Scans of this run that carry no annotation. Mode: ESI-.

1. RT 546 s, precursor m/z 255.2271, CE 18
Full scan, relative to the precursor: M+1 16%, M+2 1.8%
108.9745 4 / 118.9935 1 / 142.9827 2 / 186.9685 2 / 188.9974 2 / 192.9769 2 / 196.0071 5 / 196.9828 7 / 226.9609 4 / 228.9853 1 / 235.0082 1 / 255.2274 100

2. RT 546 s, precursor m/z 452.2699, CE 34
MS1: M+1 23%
134.9789 2 / 140.0087 11 / 152.9915 12 / 171.1037 3 / 190.9901 2 / 196.0136 2 / 196.0323 17 / 214.0447 3 / 228.1961 3 / 241.1774 2 / 247.1631 2 / 255.2268 100 / 256.1874 2 / 256.2323 21 / 257.2329 3 / 267.1886 3 / 284.9658 2 / 310.9732 3 / 326.9788 2 / 368.9860 2 / 390.3095 2 / 452.2745 2

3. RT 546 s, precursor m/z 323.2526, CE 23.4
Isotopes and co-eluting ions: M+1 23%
109.0376 5 / 154.9885 5 / 179.0087 5 / 183.0066 100 / 184.0109 12 / 185.0025 4 / 192.9863 5 / 197.0228 31 / 198.0305 3 / 199.0019 3 / 199.0281 7 / 216.9862 4 / 221.0042 4 / 225.0399 3 / 226.0596 4 / 228.9849 9 / 232.0048 3 / 239.0680 16 / 256.9740 4 / 277.2476 6 / 280.2281 5 / 283.1992 5

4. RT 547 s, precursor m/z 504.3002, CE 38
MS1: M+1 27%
152.9901 6 / 168.0388 7 / 224.0646 10 / 242.0716 1 / 279.2261 22 / 280.2312 5 / 281.2428 100 / 282.2471 17

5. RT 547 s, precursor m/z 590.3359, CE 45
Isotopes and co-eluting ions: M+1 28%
152.9900 3 / 168.0393 10 / 180.9849 2 / 192.9771 3 / 224.0647 14 / 242.0736 5 / 266.9845 3 / 287.2328 2 / 305.1930 7 / 305.2422 100 / 306.1889 3 / 306.2172 4 / 306.2444 20 / 307.2323 2 / 307.2571 5 / 308.2592 7 / 357.0174 2 / 366.9764 2 / 430.9977 2 / 434.9557 3 / 450.9670 3 / 490.9866 2

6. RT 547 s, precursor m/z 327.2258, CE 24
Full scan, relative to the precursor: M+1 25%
106.0386 38 / 120.9844 33 / 121.0988 38 / 135.1144 41 / 154.9911 15 / 175.1426 41 / 180.9859 37 / 181.0000 42 / 185.0037 100 / 199.1453 21 / 219.9706 21 / 220.9946 16 / 232.9806 29 / 241.0674 26 / 248.9669 25 / 265.2481 17 / 279.9864 28 / 283.2339 18 / 289.9885 27 / 290.9833 34 / 291.0042 23 / 306.9703 21

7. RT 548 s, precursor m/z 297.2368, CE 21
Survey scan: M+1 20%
110.1177 6 / 112.9823 6 / 119.0470 14 / 182.9671 6 / 183.0071 100 / 184.0119 33 / 200.0398 7 / 212.0443 6 / 216.9855 7 / 222.9809 10 / 226.9877 7 / 228.9816 10 / 239.1004 7 / 249.2178 8 / 250.9890 5 / 251.2331 49 / 253.2479 9 / 254.2364 10 / 256.9773 6 / 276.9847 11 / 278.9490 8 / 278.9779 14

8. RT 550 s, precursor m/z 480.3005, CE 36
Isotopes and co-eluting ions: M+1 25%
152.9915 3 / 168.0381 3 / 224.0399 1 / 224.0648 7 / 242.0723 2 / 255.2283 100 / 255.3096 2 / 256.2307 14 / 257.2313 2 / 283.2585 3

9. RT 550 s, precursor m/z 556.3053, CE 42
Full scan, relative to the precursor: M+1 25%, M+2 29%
152.9942 1 / 168.0384 4 / 204.9808 1 / 224.0640 8 / 225.0667 1 / 242.0756 2 / 279.2279 4 / 281.2429 100 / 282.2459 22 / 283.2513 2

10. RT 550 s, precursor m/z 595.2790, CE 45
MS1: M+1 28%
102.9390 3 / 102.9540 16 / 152.9914 100 / 153.9960 2 / 171.0024 3 / 191.9295 2 / 222.9970 6 / 241.0063 46 / 242.0098 5 / 255.2290 5 / 279.2263 92 / 280.2313 24 / 281.2423 23 / 282.2444 4 / 315.0427 8 / 340.9770 3 / 340.9892 3 / 360.9827 2 / 370.9338 2 / 390.9754 4 / 412.9698 3 / 436.2698 3

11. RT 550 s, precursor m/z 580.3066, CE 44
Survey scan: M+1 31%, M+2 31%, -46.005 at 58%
122.0574 3 / 152.9920 7 / 154.9969 3 / 168.0394 11 / 210.9862 3 / 224.0641 13 / 230.9836 3 / 242.0761 10 / 267.2244 2 / 279.9843 2 / 281.2419 3 / 295.2608 3 / 303.1955 2 / 303.2260 8 / 305.2420 100 / 306.2465 19 / 307.2567 10 / 308.2627 4 / 352.9779 2 / 353.9790 2 / 405.9940 2 / 431.9762 2

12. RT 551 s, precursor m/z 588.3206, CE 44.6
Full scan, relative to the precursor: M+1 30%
113.0163 3 / 116.0118 3 / 152.9922 9 / 168.0116 3 / 168.0381 8 / 192.9819 2 / 194.0518 3 / 205.1848 3 / 224.0630 27 / 225.0665 4 / 242.0731 4 / 259.2403 2 / 261.2555 3 / 292.9676 3 / 303.2251 16 / 304.2273 6 / 305.2425 100 / 306.2463 27 / 307.2518 6 / 358.9872 2 / 373.1385 3 / 382.9453 3

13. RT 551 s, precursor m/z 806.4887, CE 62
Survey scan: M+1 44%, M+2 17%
183.0061 11 / 184.0108 4 / 186.9950 2 / 311.1620 100 / 312.1649 23 / 313.1603 8 / 325.1762 1 / 504.9878 1

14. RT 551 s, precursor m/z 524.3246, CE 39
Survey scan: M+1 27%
152.9916 27 / 168.0090 8 / 168.0382 100 / 169.0422 10 / 196.0312 14 / 224.0630 86 / 239.2301 57 / 240.2168 10 / 241.2130 29 / 253.2070 10 / 253.2466 9 / 292.9802 8 / 303.2278 17 / 336.9966 8 / 368.9748 9 / 375.2255 15 / 377.2058 10 / 377.2405 17 / 464.3038 28 / 465.3045 13 / 466.3210 50 / 467.3243 19

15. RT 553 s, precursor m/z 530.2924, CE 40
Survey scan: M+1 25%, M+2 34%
152.9918 3 / 168.0368 2 / 224.0642 11 / 255.2284 100 / 255.3109 2 / 256.2312 19 / 257.2332 2

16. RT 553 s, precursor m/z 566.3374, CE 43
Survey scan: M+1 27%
152.9889 4 / 168.0391 3 / 170.9975 1 / 224.0651 12 / 225.0684 2 / 242.0809 1 / 263.2303 1 / 280.2314 1 / 281.2429 100 / 282.2062 1 / 282.2444 22 / 283.2559 9 / 298.1756 1 / 388.9458 1

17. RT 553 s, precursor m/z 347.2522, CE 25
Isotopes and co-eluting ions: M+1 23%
132.9879 47 / 152.9909 76 / 177.1554 30 / 199.0117 33 / 217.0575 42 / 219.0060 28 / 220.9892 39 / 223.9965 48 / 224.9876 47 / 240.9722 28 / 244.9759 58 / 246.9934 100 / 268.8936 32 / 272.9796 30 / 280.2299 26 / 290.9812 35 / 299.9885 32 / 302.9716 64 / 309.9922 37 / 319.0188 39 / 328.9840 46 / 333.9986 27

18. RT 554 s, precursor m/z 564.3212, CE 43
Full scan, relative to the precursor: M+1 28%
152.9918 5 / 168.0387 6 / 224.0633 10 / 225.0668 1 / 242.0735 2 / 279.2278 11 / 280.2298 3 / 281.2427 100 / 282.2452 20 / 283.2560 2

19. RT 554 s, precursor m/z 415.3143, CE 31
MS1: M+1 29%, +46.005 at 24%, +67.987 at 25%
121.0229 5 / 147.0434 6 / 160.8365 19 / 162.8344 6 / 175.0084 4 / 215.0012 6 / 229.9872 6 / 248.9889 4 / 279.2289 6 / 281.2345 4 / 288.9765 4 / 295.0097 4 / 308.9918 4 / 314.9775 4 / 325.9155 4 / 336.9834 4 / 356.9886 9 / 358.9722 6 / 374.9868 4 / 378.9716 5 / 398.9982 4 / 415.3140 100

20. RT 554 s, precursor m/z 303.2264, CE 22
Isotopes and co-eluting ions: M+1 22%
111.0039 31 / 146.0067 15 / 148.9997 30 / 154.9862 29 / 163.1459 32 / 166.9794 14 / 178.9908 33 / 184.9490 16 / 194.9847 13 / 199.1591 17 / 201.0061 28 / 205.1144 34 / 215.0076 29 / 234.9511 25 / 240.0111 14 / 247.1572 19 / 264.9851 14 / 265.9559 15 / 266.9836 36 / 273.1694 14 / 282.9716 30 / 303.2245 100

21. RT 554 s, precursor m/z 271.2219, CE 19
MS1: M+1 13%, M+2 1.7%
124.9968 10 / 125.0921 6 / 142.9577 4 / 152.9976 5 / 176.9884 7 / 182.9763 2 / 186.9827 2 / 200.9863 2 / 205.9879 3 / 223.1685 2 / 223.2013 14 / 224.9854 2 / 225.2174 100 / 226.1854 4 / 226.2195 16 / 226.9876 5 / 234.9938 4 / 250.9843 4 / 252.9793 2 / 253.2112 9 / 253.9695 3 / 271.2236 54

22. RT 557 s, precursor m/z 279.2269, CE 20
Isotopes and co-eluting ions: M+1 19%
142.9869 2 / 149.9909 8 / 166.9826 8 / 182.1272 3 / 182.9858 2 / 223.1945 3 / 230.9758 4 / 231.0075 3 / 232.9750 4 / 240.9835 2 / 242.9710 9 / 243.1990 5 / 252.9838 2 / 253.0078 7 / 253.2540 3 / 254.9814 4 / 258.9938 4 / 260.9250 2 / 261.2144 4 / 262.2205 3 / 262.9913 3 / 279.2278 100

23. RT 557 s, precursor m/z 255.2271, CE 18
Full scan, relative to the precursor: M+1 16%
107.1349 1 / 121.9861 1 / 137.0357 2 / 138.9889 3 / 140.9921 10 / 153.0970 3 / 160.9825 2 / 171.0125 1 / 178.9906 7 / 192.9884 8 / 198.9773 4 / 201.8314 1 / 216.9857 5 / 235.0315 4 / 235.9872 2 / 237.2088 6 / 255.2253 100

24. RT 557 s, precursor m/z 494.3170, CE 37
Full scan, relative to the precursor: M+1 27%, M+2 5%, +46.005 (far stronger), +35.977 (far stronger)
125.0903 2 / 128.8757 3 / 142.0612 2 / 152.9909 4 / 159.0665 2 / 168.0393 4 / 199.0025 2 / 209.1095 2 / 224.0701 7 / 225.0714 2 / 242.0771 2 / 255.2276 2 / 265.1562 2 / 269.2426 100 / 270.2469 19 / 271.2498 2 / 277.2087 2 / 340.9724 2 / 345.9740 2 / 397.2993 2 / 414.9630 2 / 474.9352 2

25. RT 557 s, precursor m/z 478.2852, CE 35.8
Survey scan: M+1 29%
140.0076 1 / 152.9914 3 / 168.0386 3 / 196.0332 1 / 224.0646 8 / 242.0746 1 / 255.2281 100 / 256.2311 17 / 281.2432 2 / 283.2584 14 / 284.2612 3

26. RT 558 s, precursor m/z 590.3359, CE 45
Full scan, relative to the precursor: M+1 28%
152.9907 12 / 154.8942 6 / 168.0385 22 / 169.0421 9 / 172.9951 5 / 178.0734 4 / 178.9895 5 / 180.9878 7 / 224.0648 21 / 230.9751 4 / 242.0736 4 / 266.9805 8 / 274.9858 8 / 305.2026 7 / 305.2437 100 / 306.2440 40 / 306.9751 4 / 307.2583 84 / 308.2599 11 / 340.9776 7 / 376.9744 5 / 400.9800 6

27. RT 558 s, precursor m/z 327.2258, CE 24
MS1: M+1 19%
117.0679 10 / 119.0407 20 / 128.0596 17 / 144.9756 14 / 182.1201 10 / 184.0055 12 / 185.0045 100 / 199.1101 14 / 203.0101 12 / 205.0057 9 / 206.9790 13 / 213.0319 9 / 213.1507 14 / 228.9783 22 / 242.9820 11 / 260.9911 13 / 276.9406 14 / 283.9797 20 / 284.0374 12 / 290.9695 10 / 309.0048 14 / 310.9609 20

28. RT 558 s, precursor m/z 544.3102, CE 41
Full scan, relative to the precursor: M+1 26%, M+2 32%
106.9760 1 / 152.9893 3 / 168.0384 4 / 224.0432 1 / 224.0640 11 / 242.0747 3 / 269.2432 100 / 270.2453 15 / 271.2271 1 / 271.2471 3 / 292.9686 1

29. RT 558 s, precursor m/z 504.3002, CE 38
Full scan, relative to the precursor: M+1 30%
152.9919 5 / 168.0386 8 / 224.0643 9 / 225.0666 2 / 242.0748 3 / 279.2267 13 / 280.2285 2 / 281.2429 100 / 282.2459 20 / 283.2560 8

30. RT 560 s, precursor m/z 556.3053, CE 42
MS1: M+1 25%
152.9910 4 / 168.0113 1 / 168.0399 4 / 224.0640 18 / 242.0753 2 / 270.2479 2 / 279.2300 3 / 281.2437 100 / 282.2460 19 / 283.2583 38 / 284.2614 7

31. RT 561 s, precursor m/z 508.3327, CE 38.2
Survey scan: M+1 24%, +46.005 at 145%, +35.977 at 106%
116.9894 1 / 143.0702 1 / 152.9902 3 / 168.0375 3 / 171.0971 2 / 224.0395 1 / 224.0651 12 / 224.9512 1 / 225.0613 1 / 242.0769 2 / 253.9861 1 / 256.9907 2 / 265.1777 1 / 281.2414 2 / 282.2445 3 / 283.2581 100 / 284.2602 20 / 285.2598 2 / 292.9912 1 / 465.3833 1

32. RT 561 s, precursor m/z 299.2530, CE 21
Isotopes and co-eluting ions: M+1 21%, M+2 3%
109.0088 11 / 116.9889 12 / 118.0383 11 / 138.9941 11 / 180.9847 10 / 183.0049 25 / 184.0096 14 / 190.9867 25 / 214.0209 17 / 216.9710 22 / 224.0433 18 / 232.9770 22 / 237.9180 20 / 238.9858 18 / 253.1990 24 / 253.2470 100 / 254.2534 23 / 262.9875 16 / 278.9664 15 / 278.9788 11 / 280.9768 18 / 299.2531 94

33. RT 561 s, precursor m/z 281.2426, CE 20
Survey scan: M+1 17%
121.9101 3 / 128.9945 4 / 144.9804 4 / 157.0047 3 / 160.9825 3 / 178.9854 3 / 198.0305 3 / 216.9394 2 / 216.9867 8 / 221.1858 3 / 222.9795 3 / 228.9832 3 / 232.9752 2 / 238.0406 2 / 239.1918 2 / 240.9850 5 / 248.9726 3 / 254.9806 3 / 262.9875 4 / 266.2574 1 / 279.2281 3 / 281.2423 100

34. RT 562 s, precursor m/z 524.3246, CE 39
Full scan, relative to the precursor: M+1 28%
125.0667 5 / 132.9888 6 / 137.0907 6 / 152.9916 20 / 168.0384 100 / 169.0437 8 / 183.0936 6 / 196.0317 5 / 224.0645 39 / 239.2314 40 / 240.2334 9 / 241.2105 24 / 253.2134 8 / 295.2101 7 / 303.2287 6 / 320.9859 7 / 375.2245 10 / 377.2382 22 / 426.9691 7 / 464.3012 13 / 466.3208 59 / 467.3242 18

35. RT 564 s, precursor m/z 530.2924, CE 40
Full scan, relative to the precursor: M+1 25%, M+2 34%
152.9915 2 / 168.0199 1 / 168.0385 3 / 224.0643 11 / 225.0639 2 / 255.2283 100 / 256.2297 29 / 257.2320 2

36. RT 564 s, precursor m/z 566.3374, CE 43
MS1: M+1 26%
152.9898 6 / 168.0393 4 / 224.0248 2 / 224.0646 13 / 225.0678 3 / 242.0745 3 / 281.2428 97 / 282.2454 17 / 283.2586 100 / 284.2612 18

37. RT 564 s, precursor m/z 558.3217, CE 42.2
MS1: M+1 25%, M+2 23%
152.9919 3 / 168.0377 2 / 224.0642 8 / 225.0670 1 / 242.0714 1 / 281.2426 18 / 282.2464 6 / 283.2586 100 / 284.2608 21 / 285.2615 1

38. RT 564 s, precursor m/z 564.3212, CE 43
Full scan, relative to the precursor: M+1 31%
152.9912 5 / 168.0391 5 / 224.0639 14 / 242.0734 2 / 279.2275 10 / 280.2297 3 / 281.2431 100 / 282.2452 18 / 283.2589 36

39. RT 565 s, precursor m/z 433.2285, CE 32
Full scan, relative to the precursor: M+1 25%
130.9965 2 / 137.0873 2 / 139.1084 2 / 140.0100 2 / 141.1242 2 / 150.9773 2 / 152.9915 100 / 153.9957 2 / 154.9951 2 / 171.0002 4 / 171.0991 1 / 196.0317 6 / 215.1624 2 / 216.9847 1 / 239.2316 2 / 266.9805 3 / 279.2270 5 / 293.2013 1 / 321.2317 1 / 326.9809 2 / 337.0026 1 / 394.9774 2

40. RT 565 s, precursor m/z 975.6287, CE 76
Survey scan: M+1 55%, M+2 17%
140.0082 5 / 152.9907 6 / 171.0982 1 / 196.0094 2 / 196.0328 12 / 197.0359 2 / 214.0423 2 / 224.0649 2 / 255.1988 2 / 255.2278 4 / 256.2285 3 / 282.2445 1 / 283.2579 100 / 284.2613 22 / 285.2657 3 / 313.2311 1 / 315.2498 2 / 325.1733 2 / 326.1614 1 / 421.3402 1 / 507.0185 1

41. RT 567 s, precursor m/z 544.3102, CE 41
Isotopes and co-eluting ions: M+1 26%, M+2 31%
152.9936 3 / 168.0388 6 / 169.0390 1 / 222.9975 1 / 224.0640 8 / 225.0672 1 / 242.0766 2 / 259.2366 1 / 269.2438 100 / 270.2472 23 / 311.9929 1 / 372.0088 1 / 492.3324 2

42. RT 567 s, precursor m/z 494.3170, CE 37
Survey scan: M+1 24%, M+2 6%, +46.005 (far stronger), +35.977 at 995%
131.9823 1 / 141.1194 2 / 148.9951 2 / 152.9908 6 / 164.9161 1 / 168.0391 5 / 184.9973 2 / 196.0584 2 / 210.9939 2 / 224.0654 11 / 242.0745 3 / 243.0826 1 / 255.2271 5 / 262.9885 1 / 269.2427 100 / 270.2441 14 / 271.2484 2 / 283.2582 5 / 295.2427 1 / 349.2541 1 / 417.3256 1 / 433.3606 1

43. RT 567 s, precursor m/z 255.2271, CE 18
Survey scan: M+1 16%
147.9888 3 / 154.9868 8 / 155.0172 1 / 166.8579 1 / 184.9931 1 / 190.9796 1 / 192.9854 2 / 201.8264 4 / 206.9787 3 / 211.2637 2 / 216.9810 11 / 217.9971 3 / 219.8355 2 / 228.9850 2 / 234.9885 6 / 236.9791 1 / 238.9720 2 / 244.0682 5 / 255.2265 100

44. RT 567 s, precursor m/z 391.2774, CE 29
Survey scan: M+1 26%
130.0831 100 / 130.9885 27 / 152.9922 21 / 188.9928 28 / 223.1655 34 / 236.9930 23 / 275.2343 25 / 293.2421 26 / 302.9811 29 / 322.2803 25 / 325.1520 30 / 325.1775 23 / 327.9813 22 / 329.2687 20 / 331.2905 35 / 347.2863 77 / 348.2981 51 / 349.3029 31 / 350.3055 27 / 352.9759 24 / 354.9771 23 / 375.2845 32

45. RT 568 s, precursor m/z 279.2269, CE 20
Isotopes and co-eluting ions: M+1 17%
111.0755 10 / 118.9898 11 / 130.9918 13 / 132.0101 23 / 140.9789 16 / 143.0454 7 / 144.9867 18 / 152.9876 17 / 168.9920 14 / 172.9983 9 / 185.9747 7 / 192.9866 8 / 194.9789 12 / 203.9890 6 / 204.9683 9 / 228.9804 12 / 233.0017 13 / 238.9778 13 / 240.9628 12 / 240.9832 23 / 260.9909 23 / 279.2277 100

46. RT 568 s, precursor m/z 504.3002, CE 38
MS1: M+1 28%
152.9915 5 / 168.0375 7 / 194.0561 1 / 224.0639 17 / 227.1948 2 / 242.0743 4 / 279.2271 15 / 280.2289 4 / 281.2427 100 / 282.2449 22 / 283.2583 98 / 309.2740 1

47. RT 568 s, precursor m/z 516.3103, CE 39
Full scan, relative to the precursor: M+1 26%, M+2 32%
126.8647 6 / 152.9913 11 / 158.9758 6 / 168.0392 100 / 169.0412 11 / 224.0639 24 / 239.2309 13 / 241.2107 39 / 242.2171 6 / 256.9764 6 / 279.2258 17 / 295.2600 6 / 314.9770 10 / 328.9779 7 / 376.9738 6 / 377.2417 41 / 395.2474 7 / 396.2527 8 / 464.2954 11 / 466.2752 9 / 466.3194 86 / 467.3232 16

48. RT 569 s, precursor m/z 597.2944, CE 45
102.9538 36 / 104.9505 7 / 122.0574 3 / 147.0810 3 / 152.9918 69 / 153.9929 10 / 222.9967 3 / 241.0057 28 / 242.0100 6 / 259.0171 5 / 279.2155 4 / 280.2242 3 / 281.1918 6 / 281.2420 100 / 282.2421 14 / 283.2463 5 / 292.9774 4 / 315.0111 4 / 315.0400 9 / 415.9811 3 / 437.9760 3 / 440.9691 3

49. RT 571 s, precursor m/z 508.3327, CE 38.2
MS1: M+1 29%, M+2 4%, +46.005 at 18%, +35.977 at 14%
152.9908 3 / 168.0395 4 / 224.0644 8 / 242.0727 2 / 281.2398 1 / 283.2591 100 / 283.3219 1 / 284.2260 1 / 284.2620 21 / 285.2660 2 / 291.9843 1

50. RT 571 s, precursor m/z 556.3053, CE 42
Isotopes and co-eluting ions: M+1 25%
152.9920 3 / 168.0396 3 / 224.0646 11 / 242.0750 2 / 281.2426 20 / 282.2460 4 / 283.2592 100 / 284.2624 19

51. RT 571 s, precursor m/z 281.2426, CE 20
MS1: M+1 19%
138.9910 3 / 152.9908 2 / 153.0293 2 / 154.9869 2 / 164.9921 2 / 167.9933 2 / 176.9948 2 / 177.0251 3 / 179.0086 2 / 194.9944 2 / 195.1014 2 / 201.1641 2 / 214.9852 2 / 216.9814 4 / 222.9909 6 / 225.1931 2 / 239.1272 3 / 242.9763 2 / 243.0000 2 / 255.9866 2 / 260.9877 2 / 281.2435 100

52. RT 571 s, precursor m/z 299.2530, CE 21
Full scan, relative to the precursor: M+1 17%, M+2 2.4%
108.9886 6 / 116.9857 6 / 140.9903 8 / 186.0238 6 / 186.9831 10 / 196.9937 13 / 212.9932 6 / 214.9902 8 / 226.2167 8 / 232.9486 5 / 232.9702 7 / 232.9948 8 / 236.9729 6 / 238.9926 6 / 252.9859 6 / 253.2481 100 / 253.9972 7 / 254.2456 29 / 255.0034 8 / 278.9781 10 / 280.9988 8 / 299.2530 75

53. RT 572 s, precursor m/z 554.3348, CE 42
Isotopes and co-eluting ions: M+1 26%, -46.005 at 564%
152.9916 4 / 168.0387 6 / 224.0638 13 / 242.0742 3 / 269.2427 15 / 270.2469 3 / 279.2263 6 / 281.2429 39 / 282.2462 9 / 283.2586 100

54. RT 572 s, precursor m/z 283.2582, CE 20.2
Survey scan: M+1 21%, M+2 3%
108.9814 4 / 116.9927 4 / 117.0061 3 / 132.9839 3 / 136.9937 5 / 151.9897 4 / 156.9873 7 / 174.7960 9 / 178.9892 3 / 184.9978 4 / 197.9801 4 / 207.9868 3 / 211.0361 4 / 216.9855 7 / 225.2175 3 / 228.9859 5 / 234.9884 3 / 239.2349 3 / 264.9835 3 / 266.9725 5 / 267.0024 7 / 283.2579 100

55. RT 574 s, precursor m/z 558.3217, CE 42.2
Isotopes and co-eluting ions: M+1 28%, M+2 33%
152.9919 4 / 168.0392 4 / 224.0649 10 / 225.0670 1 / 242.0759 1 / 281.2414 2 / 282.2456 1 / 283.2587 100 / 284.2618 21

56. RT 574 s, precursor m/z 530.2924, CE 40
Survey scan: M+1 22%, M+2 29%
152.9897 3 / 168.0388 5 / 224.0644 9 / 255.2281 100 / 256.2305 19 / 257.2269 2

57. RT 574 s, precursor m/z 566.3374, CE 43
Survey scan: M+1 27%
152.9914 4 / 168.0394 4 / 224.0639 10 / 242.0744 3 / 281.2429 9 / 282.2452 2 / 283.2591 100 / 284.2621 19

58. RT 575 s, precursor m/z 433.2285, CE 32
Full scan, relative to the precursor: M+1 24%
113.0936 2 / 134.9668 2 / 141.0876 1 / 151.9714 1 / 152.9916 100 / 153.9954 4 / 154.9916 1 / 165.0882 1 / 171.0026 4 / 192.9998 1 / 227.0179 2 / 227.0424 3 / 229.0483 1 / 230.9727 1 / 239.2361 2 / 279.2269 5 / 280.2235 1 / 290.9814 1 / 304.9741 1 / 328.9741 1 / 390.3409 1 / 414.9873 1

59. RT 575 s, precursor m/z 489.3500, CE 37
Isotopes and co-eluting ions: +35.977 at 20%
111.0779 22 / 113.0946 39 / 123.0770 14 / 125.0940 19 / 125.8589 15 / 139.1094 15 / 152.9920 31 / 168.0376 100 / 223.1644 22 / 224.0607 34 / 292.2293 15 / 304.9750 20 / 319.2198 13 / 319.2560 16 / 375.2827 29 / 376.2881 27 / 403.2526 61 / 447.3773 26 / 471.3343 23 / 472.3496 19 / 473.3491 23 / 489.3469 35

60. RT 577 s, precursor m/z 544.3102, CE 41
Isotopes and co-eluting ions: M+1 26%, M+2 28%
108.9889 1 / 128.8884 2 / 152.9905 4 / 168.0383 6 / 198.1483 1 / 224.0180 1 / 224.0641 10 / 242.0730 3 / 248.9812 1 / 254.9809 2 / 269.2422 100 / 270.2461 23 / 271.2467 3 / 273.0170 1 / 296.9607 1 / 296.9873 2 / 363.9520 1 / 369.1248 1 / 383.0155 1 / 416.9717 1 / 492.3391 3 / 493.3358 1

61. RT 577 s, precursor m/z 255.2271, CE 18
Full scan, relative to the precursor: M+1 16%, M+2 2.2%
105.0297 6 / 114.8699 7 / 124.9993 9 / 151.8900 6 / 152.9946 7 / 154.9941 7 / 166.9885 11 / 173.0034 13 / 175.0154 6 / 178.9855 5 / 190.9885 20 / 193.0043 18 / 201.8238 16 / 214.9795 9 / 216.9856 7 / 219.8445 9 / 234.9837 7 / 236.9729 10 / 236.9890 10 / 238.1999 8 / 238.9657 5 / 255.2292 100

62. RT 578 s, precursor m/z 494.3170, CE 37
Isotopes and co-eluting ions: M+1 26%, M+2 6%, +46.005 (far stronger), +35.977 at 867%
115.8996 3 / 141.0906 4 / 148.9934 2 / 152.9910 11 / 168.0327 6 / 196.0315 3 / 224.0614 4 / 255.2278 10 / 256.2298 2 / 269.2427 100 / 270.2162 2 / 270.2437 23 / 272.9803 2 / 283.2575 4 / 294.9751 2 / 297.2447 3 / 297.2722 4 / 302.9809 2 / 309.2437 2 / 383.2399 2 / 427.2440 2 / 451.3669 2

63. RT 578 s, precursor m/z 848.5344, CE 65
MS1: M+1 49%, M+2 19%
183.0073 13 / 184.0144 3 / 185.0063 2 / 185.0181 1 / 197.0206 1 / 227.0241 1 / 244.9257 1 / 268.1069 1 / 281.2379 1 / 281.2788 1 / 283.2590 2 / 325.1776 100 / 326.1333 2 / 326.1808 25 / 327.1416 1 / 327.1762 8 / 328.1706 1

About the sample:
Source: Homo sapiens
Instrument: Agilent 6550 QTOF
Preparation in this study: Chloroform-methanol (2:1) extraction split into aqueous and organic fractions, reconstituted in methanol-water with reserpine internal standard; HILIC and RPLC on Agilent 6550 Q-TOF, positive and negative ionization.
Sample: method: RPLC negative mode; material: follicular fluid; sample source: Follicular fluid; fertility status: Control
Study: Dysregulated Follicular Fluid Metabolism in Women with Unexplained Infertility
